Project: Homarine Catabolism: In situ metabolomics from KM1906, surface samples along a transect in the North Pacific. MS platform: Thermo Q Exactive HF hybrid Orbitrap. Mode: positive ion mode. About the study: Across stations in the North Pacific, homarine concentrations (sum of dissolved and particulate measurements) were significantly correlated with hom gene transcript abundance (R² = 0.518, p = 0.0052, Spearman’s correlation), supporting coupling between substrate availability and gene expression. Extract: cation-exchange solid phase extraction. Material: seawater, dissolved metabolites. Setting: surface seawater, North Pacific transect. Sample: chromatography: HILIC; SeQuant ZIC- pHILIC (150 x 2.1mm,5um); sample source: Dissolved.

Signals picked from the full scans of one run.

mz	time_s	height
500.804	1080	2.2e4
211.062	1080	1.9e4
136.076	1080	1.6e4
584.791	1081	2.0e4
412.817	1081	1.6e4
209.154	1081	1.5e4
502.801	1082	1.7e4
104.107	1082	1.5e4
141.051	1083	5.7e4
185.154	1084	1.6e4
171.102	1085	1.6e4
174.113	1087	1.7e4
401.887	1090	4.0e4
165.068	1090	1.7e4
77.039	1092	4.1e4
107.061	1092	2.9e4
120.081	1092	2.6e4
97.051	1092	2.4e4
106.066	1092	1.8e4
144.081	1092	1.7e4
316.188	1092	1.6e4
96.056	1093	6.2e4
97.040	1093	6.2e4
85.051	1093	4.8e4
120.056	1093	4.5e4
137.057	1093	2.9e4
124.041	1093	2.7e4
70.041	1093	2.5e4
75.094	1093	1.7e4
84.045	1093	1.6e4
108.045	1093	1.6e4
85.040	1093	1.6e4
125.108	1093	1.5e4
122.097	1094	1.7e4
112.087	1095	2.0e4
89.060	1095	2.0e4
152.128	1095	1.8e4
184.889	1095	1.5e4
213.278	1096	2.1e4
214.906	1096	2.0e4
